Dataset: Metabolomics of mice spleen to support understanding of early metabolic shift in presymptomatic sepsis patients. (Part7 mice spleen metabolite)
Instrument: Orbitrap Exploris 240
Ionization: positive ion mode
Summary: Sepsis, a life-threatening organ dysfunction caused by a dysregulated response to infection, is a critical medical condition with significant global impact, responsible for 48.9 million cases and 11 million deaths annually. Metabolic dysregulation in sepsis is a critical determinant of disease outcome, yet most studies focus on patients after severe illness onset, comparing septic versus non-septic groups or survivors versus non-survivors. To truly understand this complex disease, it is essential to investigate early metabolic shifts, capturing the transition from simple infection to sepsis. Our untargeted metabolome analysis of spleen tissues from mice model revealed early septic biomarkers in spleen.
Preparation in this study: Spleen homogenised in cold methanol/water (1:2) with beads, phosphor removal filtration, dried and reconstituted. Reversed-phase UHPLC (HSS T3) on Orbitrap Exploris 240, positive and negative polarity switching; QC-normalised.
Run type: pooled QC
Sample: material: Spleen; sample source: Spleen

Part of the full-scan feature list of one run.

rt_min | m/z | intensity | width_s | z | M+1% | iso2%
6.33 | 665.321 | 1.6e6 | 3 | 2 | 75 | -
6.33 | 496.275 | 1.5e6 | 3 | 3 | 82 | -
6.33 | 492.298 | 1.3e6 | 3 | 2 | 62 | -
6.33 | 527.893 | 1.1e6 | 3 | - | - | -
6.33 | 527.692 | 1.0e6 | 3 | - | - | -
6.33 | 528.093 | 9.5e5 | 3 | - | - | -
6.33 | 766.110 | 9.4e5 | 3 | 3 | 96 | -
6.33 | 909.229 | 9.3e5 | 3 | - | - | -
6.33 | 187.108 | 9.0e5 | 4 | - | - | -
6.33 | 664.859 | 8.7e5 | 3 | 2 | 116 | -
6.33 | 673.094 | 8.1e5 | 4 | 2 | 56 | -
6.33 | 73.291 | 7.9e5 | 3 | - | - | -
6.33 | 467.225 | 7.7e5 | 3 | - | - | -
6.33 | 908.978 | 7.0e5 | 3 | 2 | 70 | -
6.33 | 477.790 | 6.5e5 | 2 | - | - | -
6.33 | 665.610 | 6.4e5 | 3 | - | - | -
6.33 | 886.141 | 6.2e5 | 3 | 3 | 120 | -
6.33 | 338.148 | 5.9e5 | 5 | - | - | -
6.33 | 528.293 | 5.9e5 | 3 | - | - | -
6.33 | 73.263 | 5.5e5 | 3 | - | - | -
6.33 | 402.200 | 5.1e5 | 2 | - | - | -
6.33 | 575.085 | 4.9e5 | 3 | - | - | -
6.33 | 574.835 | 4.9e5 | 3 | - | - | -
6.33 | 599.376 | 3.9e5 | 4 | - | - | -
6.33 | 904.451 | 2.9e5 | 3 | - | - | -
6.35 | 557.946 | 2.6e6 | 3 | 3 | 91 | -
6.35 | 443.883 | 2.0e6 | 3 | 3 | 63 | -
6.35 | 269.095 | 1.4e6 | 3 | - | - | -
6.35 | 729.350 | 1.4e6 | 3 | 2 | 105 | -
6.35 | 781.770 | 1.4e6 | 3 | 3 | 137 | -
6.35 | 486.569 | 1.1e6 | 3 | 3 | 96 | -
6.35 | 353.722 | 1.1e6 | 3 | 2 | 37 | -
6.35 | 836.416 | 1.1e6 | 3 | 2 | 94 | -
6.35 | 907.826 | 8.5e5 | 3 | 3 | 137 | -
6.35 | 586.830 | 7.0e5 | 3 | - | - | -
6.35 | 672.842 | 6.5e5 | 3 | 2 | 100 | -
6.35 | 475.277 | 4.9e5 | 3 | - | - | -
6.35 | 330.202 | 4.4e5 | 4 | - | - | -
6.35 | 504.298 | 3.1e5 | 3 | - | - | -
6.36 | 681.121 | 2.3e6 | 3 | 2 | 121 | -
6.36 | 397.261 | 2.1e6 | 3 | 2 | 48 | -
6.36 | 574.641 | 2.0e6 | 3 | 3 | 85 | -
6.36 | 546.267 | 2.0e6 | 3 | 2 | 61 | -
6.36 | 292.129 | 1.9e6 | 3 | - | - | -
6.36 | 130.159 | 1.8e6 | 3 | - | - | -
6.36 | 693.831 | 1.6e6 | 3 | 2 | 77 | -
6.36 | 259.105 | 1.5e6 | 3 | - | - | -
6.36 | 481.751 | 1.2e6 | 3 | - | - | -
6.36 | 462.890 | 1.1e6 | 3 | 3 | 77 | -
6.36 | 199.144 | 1.0e6 | 3 | - | - | -
6.36 | 843.791 | 6.0e5 | 2 | 3 | 113 | -
6.36 | 883.487 | 6.0e5 | 3 | 3 | 116 | -
6.36 | 633.597 | 5.2e5 | 2 | - | - | -
6.36 | 630.093 | 4.8e5 | 3 | - | - | -
6.36 | 417.217 | 4.3e5 | 5 | - | - | -
6.36 | 385.245 | 3.8e5 | 3 | - | - | -
6.36 | 564.796 | 3.5e5 | 3 | - | - | -
6.36 | 418.264 | 2.9e5 | 3 | - | - | -
6.37 | 621.805 | 2.3e6 | 3 | 2 | 73 | -
6.37 | 662.867 | 2.2e6 | 3 | 2 | 118 | -
6.37 | 327.201 | 1.5e6 | 3 | - | - | -
6.37 | 699.131 | 1.1e6 | 3 | - | - | -
6.37 | 627.834 | 8.1e5 | 2 | 2 | 79 | -
6.37 | 393.213 | 7.1e5 | 3 | - | - | -
6.37 | 407.767 | 6.4e5 | 3 | - | - | -
6.37 | 839.120 | 5.6e5 | 3 | 3 | 147 | -
6.37 | 698.881 | 5.3e5 | 3 | 2 | 133 | -
6.37 | 629.844 | 4.6e5 | 3 | - | - | -
6.37 | 530.896 | 4.4e5 | 3 | - | - | -
6.37 | 503.324 | 3.8e5 | 3 | - | - | -
6.37 | 419.225 | 2.8e5 | 5 | - | - | -
6.38 | 319.140 | 2.2e6 | 3 | - | - | -
6.38 | 483.293 | 1.4e6 | 3 | - | - | -
6.38 | 287.137 | 1.1e6 | 3 | - | - | -
6.38 | 404.193 | 9.8e5 | 3 | - | - | -
6.38 | 657.429 | 7.6e5 | 3 | - | - | -
6.38 | 400.255 | 6.1e5 | 3 | - | - | -
6.38 | 682.340 | 3.1e5 | 3 | - | - | -
6.38 | 416.229 | 2.9e5 | 4 | - | - | -
6.39 | 582.775 | 2.4e6 | 3 | 2 | 71 | -
6.39 | 333.156 | 1.6e6 | 3 | - | - | -
6.39 | 433.879 | 1.6e6 | 3 | 3 | 74 | -
6.39 | 188.152 | 1.4e6 | 3 | - | - | -
6.39 | 723.732 | 1.1e6 | 3 | 3 | 147 | -
6.39 | 272.186 | 1.0e6 | 3 | - | - | -
6.39 | 384.549 | 8.9e5 | 3 | 3 | 72 | -
6.39 | 684.876 | 6.9e5 | 3 | 2 | 50 | -
6.39 | 495.769 | 6.6e5 | 3 | - | - | -
6.39 | 684.625 | 5.9e5 | 3 | 2 | 96 | -
6.39 | 235.111 | 5.9e5 | 3 | - | - | -
6.39 | 253.164 | 4.1e5 | 3 | - | - | -
6.40 | 332.218 | 7.6e5 | 3 | - | - | -
6.40 | 471.301 | 7.6e5 | 2 | - | - | -
6.40 | 736.712 | 7.5e5 | 3 | 3 | 106 | -
6.40 | 601.319 | 6.8e5 | 3 | 2 | 69 | -
6.40 | 601.569 | 6.1e5 | 3 | - | - | -
6.40 | 801.423 | 5.9e5 | 3 | 3 | 126 | -
6.40 | 811.450 | 5.5e5 | 3 | 2 | 67 | -
6.40 | 500.782 | 5.3e5 | 3 | 2 | 69 | -
6.40 | 317.111 | 4.7e5 | 3 | - | - | -
6.40 | 354.200 | 4.6e5 | 5 | - | - | -
6.40 | 760.402 | 3.4e5 | 3 | 3 | 120 | -
6.41 | 547.257 | 2.9e6 | 3 | 2 | 59 | -
6.41 | 163.075 | 2.9e6 | 3 | - | - | -
6.41 | 202.084 | 1.9e6 | 3 | - | - | -
6.41 | 960.515 | 1.9e6 | 3 | 3 | 135 | -
6.41 | 576.912 | 1.3e6 | 3 | - | - | -
6.41 | 439.267 | 1.2e6 | 3 | - | - | -
6.41 | 121.065 | 1.1e6 | 3 | - | - | -
6.41 | 577.113 | 1.0e6 | 3 | - | - | -
6.41 | 726.384 | 1.0e6 | 3 | 2 | 62 | -
6.41 | 576.712 | 8.7e5 | 3 | - | - | -
6.41 | 583.351 | 8.5e5 | 3 | 3 | 110 | -
6.41 | 131.049 | 8.0e5 | 3 | - | - | -
6.41 | 581.791 | 7.1e5 | 3 | - | - | -
6.41 | 756.418 | 6.4e5 | 3 | - | - | -
6.41 | 726.133 | 6.4e5 | 3 | 2 | 127 | -
6.41 | 734.369 | 5.8e5 | 3 | 2 | 64 | -
6.41 | 734.620 | 5.3e5 | 3 | - | - | -
6.41 | 611.838 | 4.2e5 | 3 | - | - | -
6.41 | 796.883 | 3.2e5 | 3 | - | - | -
6.41 | 723.365 | 3.1e5 | 3 | - | - | -
6.41 | 346.234 | 3.1e5 | 4 | - | - | -
6.41 | 739.864 | 3.0e5 | 5 | - | - | -
6.42 | 149.074 | 2.1e6 | 3 | - | - | -
6.42 | 692.361 | 2.1e6 | 3 | 1 | 37 | -
6.42 | 306.145 | 1.9e6 | 4 | 1 | 14 | -
6.42 | 301.119 | 1.8e6 | 3 | - | - | -
6.42 | 261.127 | 1.3e6 | 5 | - | - | -
6.42 | 413.761 | 1.3e6 | 3 | - | - | -
6.42 | 279.137 | 1.1e6 | 3 | - | - | -
6.42 | 590.311 | 4.6e5 | 5 | - | - | -
6.43 | 371.229 | 1.6e6 | 3 | 1 | 19 | -
6.43 | 412.259 | 1.4e6 | 3 | - | - | -
6.43 | 402.233 | 9.1e5 | 3 | - | - | -
6.43 | 366.202 | 6.5e5 | 5 | - | - | -
6.43 | 393.211 | 6.3e5 | 3 | - | - | -
6.43 | 594.691 | 4.9e5 | 3 | - | - | -
6.43 | 326.207 | 4.7e5 | 4 | - | - | -
6.43 | 388.184 | 4.3e5 | 2 | - | - | -
6.43 | 727.090 | 4.0e5 | 3 | - | - | -
6.45 | 876.954 | 2.6e6 | 3 | 2 | 53 | -
6.45 | 317.147 | 1.5e6 | 2 | - | - | -
6.45 | 742.647 | 1.5e6 | 3 | 2 | 46 | -
6.45 | 876.703 | 1.2e6 | 3 | 2 | 163 | -
6.45 | 390.740 | 1.2e6 | 3 | - | - | -
6.45 | 594.021 | 1.1e6 | 3 | 1 | 19 | -
6.45 | 672.010 | 9.9e5 | 3 | 3 | 150 | -
6.45 | 514.731 | 8.5e5 | 2 | 2 | 48 | -
6.45 | 705.390 | 7.7e5 | 3 | 3 | 97 | -
6.45 | 203.086 | 7.4e5 | 7 | - | - | -
6.45 | 347.171 | 6.0e5 | 3 | - | - | -
6.45 | 653.819 | 5.7e5 | 3 | - | - | -
6.45 | 393.250 | 5.5e5 | 3 | - | - | -
6.45 | 701.967 | 5.1e5 | 3 | - | - | -
6.45 | 768.374 | 4.5e5 | 5 | - | - | -
6.45 | 730.133 | 4.0e5 | 3 | - | - | -
6.45 | 359.229 | 2.8e5 | 4 | - | - | -
6.45 | 318.203 | 2.8e5 | 4 | - | - | -
6.46 | 794.906 | 2.9e6 | 3 | 2 | 80 | -
6.46 | 530.273 | 2.8e6 | 3 | 3 | 98 | -
6.46 | 234.134 | 2.7e6 | 3 | - | - | -
6.46 | 302.150 | 2.7e6 | 3 | - | - | -
6.46 | 724.392 | 2.6e6 | 3 | 2 | 44 | -
6.46 | 724.143 | 2.4e6 | 3 | 2 | 76 | -
6.46 | 202.078 | 2.3e6 | 7 | 1 | 14 | -
6.46 | 303.131 | 1.5e6 | 3 | - | - | -
6.46 | 717.837 | 1.2e6 | 3 | 2 | 72 | -
6.46 | 763.398 | 1.1e6 | 3 | - | - | -
6.46 | 579.716 | 8.9e5 | 3 | - | - | -
6.46 | 642.665 | 8.3e5 | 3 | 3 | 74 | -
6.46 | 742.394 | 7.8e5 | 3 | 2 | 134 | -
6.46 | 85.326 | 6.7e5 | 3 | - | - | -
6.46 | 494.259 | 6.6e5 | 3 | - | - | -
6.46 | 701.765 | 6.0e5 | 3 | - | - | -
6.46 | 85.382 | 5.6e5 | 3 | - | - | -
6.46 | 965.519 | 5.3e5 | 2 | - | - | -
6.46 | 647.115 | 5.1e5 | 3 | - | - | -
6.46 | 491.575 | 4.7e5 | 3 | - | - | -
6.46 | 805.896 | 4.6e5 | 3 | - | - | -
6.46 | 579.516 | 4.1e5 | 3 | - | - | -
6.46 | 520.630 | 4.0e5 | 3 | - | - | -
6.46 | 328.127 | 3.3e5 | 3 | - | - | -
6.46 | 336.192 | 3.2e5 | 3 | - | - | -
6.46 | 383.229 | 3.0e5 | 4 | - | - | -
6.46 | 127.075 | 3.0e5 | 3 | - | - | -
6.47 | 554.330 | 2.9e6 | 3 | - | - | -
6.47 | 596.834 | 2.0e6 | 3 | - | - | -
6.47 | 652.854 | 1.5e6 | 3 | 2 | 60 | -
6.47 | 596.584 | 1.4e6 | 3 | 2 | 96 | -
6.47 | 644.340 | 1.4e6 | 4 | 2 | 69 | -
6.47 | 421.256 | 1.1e6 | 3 | - | - | -
6.47 | 334.140 | 9.6e5 | 3 | - | - | -
6.47 | 316.223 | 9.3e5 | 3 | - | - | -
6.47 | 650.308 | 8.0e5 | 3 | - | - | -
6.47 | 802.771 | 6.9e5 | 3 | - | - | -
6.47 | 584.084 | 6.4e5 | 3 | - | - | -
6.47 | 813.416 | 5.7e5 | 3 | - | - | -
6.47 | 600.823 | 5.6e5 | 4 | - | - | -
6.47 | 700.838 | 5.0e5 | 3 | - | - | -
6.47 | 583.377 | 3.4e5 | 7 | 2 | 105 | -
6.47 | 647.366 | 3.2e5 | 5 | - | - | -
6.48 | 567.290 | 1.7e6 | 3 | 3 | 86 | -
6.48 | 818.789 | 1.5e6 | 2 | 3 | 137 | -
6.48 | 583.835 | 8.0e5 | 3 | - | - | -
6.48 | 324.156 | 6.5e5 | 3 | - | - | -
6.48 | 346.137 | 5.4e5 | 3 | - | - | -
6.48 | 467.562 | 5.3e5 | 3 | 3 | 76 | -
6.48 | 777.777 | 4.7e5 | 3 | 3 | 125 | -
6.48 | 71.036 | 4.2e5 | 3 | - | - | -
6.48 | 440.250 | 4.1e5 | 3 | - | - | -
6.48 | 751.637 | 3.9e5 | 2 | - | - | -
6.48 | 850.431 | 3.8e5 | 2 | 2 | 118 | -
6.48 | 429.234 | 3.4e5 | 3 | - | - | -
6.48 | 968.499 | 3.4e5 | 3 | - | - | -
6.49 | 573.817 | 2.9e6 | 3 | 2 | 61 | -
6.49 | 314.090 | 2.6e6 | 3 | 1 | 12 | -
6.49 | 520.314 | 2.1e6 | 3 | - | - | -
6.49 | 159.092 | 1.5e6 | 3 | - | - | -
6.49 | 605.181 | 1.4e6 | 3 | - | - | -
6.49 | 595.663 | 1.1e6 | 3 | 3 | 103 | -
6.49 | 768.903 | 9.8e5 | 3 | - | - | -
6.49 | 185.128 | 9.2e5 | 3 | - | - | -
6.49 | 726.627 | 7.5e5 | 3 | - | - | -
6.49 | 769.153 | 7.0e5 | 3 | - | - | -
6.49 | 513.275 | 6.1e5 | 3 | 2 | 56 | -
6.49 | 117.070 | 6.0e5 | 4 | - | - | -
6.49 | 612.321 | 5.1e5 | 3 | 3 | 83 | -
6.49 | 170.060 | 4.5e5 | 3 | - | - | -
6.49 | 504.795 | 4.0e5 | 3 | 2 | 78 | -
6.49 | 205.083 | 3.3e5 | 5 | - | - | -
6.49 | 671.400 | 3.2e5 | 3 | 3 | 146 | -
6.49 | 751.889 | 3.0e5 | 3 | - | - | -
6.50 | 538.269 | 1.5e6 | 3 | - | - | -
6.50 | 356.161 | 1.2e6 | 3 | - | - | -
6.50 | 747.884 | 1.0e6 | 3 | 2 | 121 | -
6.50 | 316.127 | 7.7e5 | 3 | - | - | -
6.50 | 559.672 | 7.4e5 | 3 | 3 | 93 | -
6.50 | 848.810 | 6.2e5 | 3 | - | - | -
6.50 | 732.367 | 5.9e5 | 3 | 2 | 99 | -
6.50 | 585.831 | 5.7e5 | 3 | 2 | 68 | -
6.50 | 636.859 | 5.3e5 | 3 | - | - | -
6.50 | 769.405 | 4.2e5 | 3 | - | - | -
6.50 | 683.376 | 4.2e5 | 3 | - | - | -
6.50 | 616.335 | 2.9e5 | 3 | - | - | -
6.51 | 227.175 | 2.6e6 | 3 | 1 | 10 | -
6.51 | 528.936 | 2.5e6 | 3 | 3 | 87 | -
6.51 | 458.309 | 2.3e6 | 3 | - | - | -
6.51 | 569.377 | 1.5e6 | 3 | - | - | -
6.51 | 373.281 | 1.4e6 | 3 | - | - | -
6.51 | 748.134 | 1.4e6 | 3 | 2 | 55 | -
6.51 | 790.661 | 1.3e6 | 4 | 2 | 64 | -
6.51 | 776.102 | 1.0e6 | 3 | 3 | 131 | -
6.51 | 438.551 | 8.7e5 | 3 | 3 | 67 | -
6.51 | 600.337 | 8.0e5 | 3 | 3 | 89 | -
6.51 | 657.323 | 7.9e5 | 3 | - | - | -
6.51 | 421.212 | 5.7e5 | 3 | - | - | -
6.51 | 104.053 | 5.3e5 | 3 | - | - | -
6.51 | 793.907 | 5.0e5 | 3 | 2 | 91 | -
6.51 | 633.132 | 4.4e5 | 3 | - | - | -
6.51 | 799.781 | 4.3e5 | 3 | 3 | 126 | -
6.51 | 598.709 | 3.8e5 | 3 | - | - | -
6.51 | 598.910 | 3.2e5 | 3 | - | - | -
6.52 | 387.260 | 2.7e6 | 3 | - | - | -
6.52 | 401.287 | 2.6e6 | 3 | - | - | -
6.52 | 646.034 | 1.9e6 | 3 | 3 | 122 | -
6.52 | 309.145 | 1.9e6 | 3 | - | - | -
6.52 | 790.911 | 1.2e6 | 3 | - | - | -
6.52 | 320.124 | 1.2e6 | 3 | - | - | -
6.52 | 540.282 | 9.4e5 | 3 | - | - | -
6.52 | 790.410 | 7.9e5 | 3 | 1 | 50 | -
6.52 | 632.729 | 6.3e5 | 3 | - | - | -
6.52 | 632.931 | 6.1e5 | 3 | - | - | -
6.52 | 409.242 | 5.9e5 | 3 | - | - | -
6.52 | 472.800 | 4.9e5 | 3 | - | - | -
6.52 | 632.530 | 4.6e5 | 3 | - | - | -
6.52 | 666.430 | 4.5e5 | 3 | - | - | -
6.52 | 772.901 | 4.5e5 | 3 | - | - | -
6.52 | 527.290 | 3.9e5 | 4 | - | - | -
6.52 | 674.404 | 3.4e5 | 3 | 2 | 93 | -
6.52 | 773.152 | 3.3e5 | 3 | - | - | -
6.52 | 626.811 | 2.9e5 | 4 | 2 | 95 | -
6.53 | 533.348 | 1.5e6 | 3 | 2 | 60 | -
6.53 | 166.086 | 1.4e6 | 3 | - | - | -
6.53 | 618.098 | 1.3e6 | 3 | - | - | -
6.53 | 72.081 | 1.0e6 | 5 | - | - | -
6.53 | 617.137 | 1.0e6 | 3 | - | - | -
6.53 | 617.847 | 8.3e5 | 3 | 2 | 114 | -
6.53 | 666.097 | 8.3e5 | 3 | - | - | -
6.53 | 823.461 | 7.7e5 | 3 | 3 | 139 | -
6.53 | 674.081 | 6.6e5 | 3 | - | - | -
6.53 | 571.962 | 6.4e5 | 2 | 3 | 87 | -
6.53 | 446.259 | 6.0e5 | 3 | - | - | -
6.53 | 174.149 | 5.5e5 | 3 | - | - | -
6.53 | 673.830 | 5.4e5 | 3 | 2 | 79 | -
6.53 | 717.705 | 5.3e5 | 3 | 3 | 117 | -
6.53 | 528.683 | 5.2e5 | 3 | - | - | -
6.53 | 528.883 | 4.9e5 | 3 | - | - | -
6.53 | 495.293 | 4.8e5 | 3 | - | - | -
6.53 | 73.401 | 4.6e5 | 3 | - | - | -
6.53 | 618.598 | 4.1e5 | 3 | - | - | -
6.53 | 669.942 | 3.9e5 | 4 | - | - | -
6.53 | 355.901 | 3.7e5 | 3 | - | - | -
6.53 | 457.245 | 3.3e5 | 3 | - | - | -
6.55 | 642.833 | 2.1e6 | 3 | - | - | -
6.55 | 614.076 | 2.1e6 | 3 | 2 | 42 | -
6.55 | 770.668 | 2.0e6 | 3 | 2 | 144 | -
6.55 | 642.582 | 1.7e6 | 3 | 2 | 89 | -
6.55 | 613.826 | 1.7e6 | 3 | 2 | 85 | -
6.55 | 451.219 | 1.5e6 | 7 | 1 | 26 | -
6.55 | 818.098 | 8.9e5 | 3 | 3 | 132 | -
6.55 | 616.936 | 8.7e5 | 3 | - | - | -
6.55 | 694.853 | 7.5e5 | 3 | - | - | -
6.55 | 381.724 | 7.3e5 | 3 | - | - | -
6.55 | 702.588 | 7.0e5 | 3 | 2 | 92 | -
6.55 | 694.603 | 6.7e5 | 3 | 2 | 115 | -
6.55 | 643.335 | 6.5e5 | 3 | - | - | -
6.55 | 392.218 | 6.3e5 | 4 | - | - | -
6.55 | 702.838 | 6.1e5 | 3 | - | - | -
6.55 | 856.441 | 5.9e5 | 3 | 3 | 169 | -
6.55 | 569.402 | 5.9e5 | 2 | - | - | -
6.55 | 617.338 | 5.8e5 | 3 | - | - | -
6.55 | 665.846 | 5.4e5 | 3 | - | - | -
6.55 | 616.735 | 5.3e5 | 3 | - | - | -
6.55 | 449.240 | 5.1e5 | 3 | - | - | -
6.55 | 837.177 | 4.1e5 | 3 | 2 | 67 | -
6.55 | 487.290 | 4.1e5 | 4 | 2 | 40 | -
6.55 | 551.688 | 4.0e5 | 3 | - | - | -
6.55 | 76.624 | 3.9e5 | 3 | - | - | -
6.55 | 528.482 | 3.8e5 | 3 | - | - | -
6.55 | 936.782 | 3.8e5 | 3 | - | - | -
6.55 | 837.429 | 3.7e5 | 3 | - | - | -
6.55 | 926.470 | 3.2e5 | 3 | - | - | -
6.55 | 471.222 | 3.1e5 | 3 | - | - | -
6.55 | 898.104 | 2.9e5 | 3 | 3 | 142 | -
6.56 | 164.074 | 1.5e6 | 2 | - | - | -
6.56 | 285.124 | 1.4e6 | 3 | - | - | -
6.56 | 320.161 | 1.2e6 | 3 | - | - | -
6.56 | 631.717 | 8.3e5 | 3 | 3 | 128 | -
6.56 | 485.251 | 7.4e5 | 3 | 1 | 52 | -
6.56 | 345.213 | 5.6e5 | 5 | - | - | -
6.56 | 503.325 | 5.0e5 | 3 | - | - | -
6.56 | 590.970 | 3.9e5 | 3 | - | - | -
6.57 | 580.293 | 9.5e5 | 3 | 3 | 101 | -
6.57 | 347.171 | 8.9e5 | 3 | - | - | -
6.57 | 786.448 | 3.9e5 | 3 | - | - | -
6.58 | 332.218 | 2.9e6 | 3 | - | - | -
6.58 | 120.081 | 2.6e6 | 3 | - | - | -
6.58 | 334.176 | 2.2e6 | 3 | - | - | -
6.58 | 132.102 | 2.1e6 | 3 | - | - | -
6.58 | 651.917 | 1.7e6 | 3 | 2 | 68 | -
6.58 | 253.152 | 1.7e6 | 3 | - | - | -
6.58 | 434.947 | 1.3e6 | 3 | 3 | 83 | -
6.58 | 364.187 | 1.0e6 | 7 | 1 | 20 | -
6.58 | 575.778 | 7.2e5 | 3 | - | - | -
6.58 | 557.649 | 7.2e5 | 3 | - | - | -
6.58 | 354.200 | 6.7e5 | 3 | - | - | -
6.58 | 554.986 | 6.4e5 | 3 | 3 | 79 | -
6.58 | 326.148 | 5.4e5 | 3 | - | - | -
6.58 | 201.123 | 4.9e5 | 6 | - | - | -
6.58 | 716.893 | 3.6e5 | 3 | - | - | -
6.58 | 835.971 | 3.6e5 | 3 | - | - | -
6.58 | 318.202 | 3.1e5 | 4 | - | - | -
6.59 | 282.142 | 2.6e6 | 3 | - | - | -
6.59 | 540.260 | 1.9e6 | 3 | 2 | 50 | -
6.59 | 656.349 | 1.6e6 | 3 | 2 | 67 | -
6.59 | 483.238 | 9.3e5 | 3 | - | - | -
6.59 | 130.086 | 8.5e5 | 3 | - | - | -
6.59 | 582.380 | 6.9e5 | 3 | - | - | -
6.59 | 327.137 | 6.8e5 | 3 | - | - | -
6.59 | 774.172 | 6.3e5 | 3 | 2 | 108 | -
6.59 | 351.132 | 6.0e5 | 3 | - | - | -
6.59 | 727.924 | 5.1e5 | 2 | - | - | -
6.59 | 551.324 | 2.9e5 | 3 | - | - | -
6.60 | 86.096 | 2.5e6 | 3 | - | - | -
6.60 | 267.168 | 2.5e6 | 3 | - | - | -
6.60 | 458.309 | 1.3e6 | 3 | - | - | -
6.60 | 377.185 | 7.1e5 | 3 | - | - | -
6.60 | 738.399 | 7.1e5 | 3 | 2 | 56 | -
6.60 | 738.650 | 7.0e5 | 3 | - | - | -
6.60 | 302.207 | 6.9e5 | 3 | - | - | -
6.60 | 659.317 | 4.1e5 | 3 | - | - | -
6.60 | 187.108 | 3.9e5 | 3 | - | - | -
6.60 | 617.966 | 3.3e5 | 3 | - | - | -
6.60 | 324.190 | 2.8e5 | 6 | - | - | -
6.61 | 699.417 | 2.9e6 | 3 | 2 | 82 | -
6.61 | 296.158 | 2.8e6 | 3 | - | - | -
6.61 | 626.822 | 2.7e6 | 3 | 2 | 74 | -
6.61 | 256.166 | 2.4e6 | 3 | - | - | -
6.61 | 257.150 | 2.0e6 | 3 | - | - | -
6.61 | 415.219 | 1.9e6 | 3 | - | - | -
6.61 | 440.191 | 1.8e6 | 3 | - | - | -
6.61 | 644.909 | 1.8e6 | 3 | 2 | 76 | -
6.61 | 655.396 | 1.4e6 | 3 | 3 | 112 | -
6.61 | 385.245 | 1.2e6 | 3 | - | - | -
6.61 | 336.192 | 1.1e6 | 3 | - | - | -
6.61 | 650.706 | 1.1e6 | 3 | 3 | 97 | -
6.61 | 430.275 | 1.1e6 | 3 | 3 | 76 | -
6.61 | 466.614 | 1.1e6 | 3 | 3 | 91 | -
6.61 | 368.160 | 7.9e5 | 5 | - | - | -
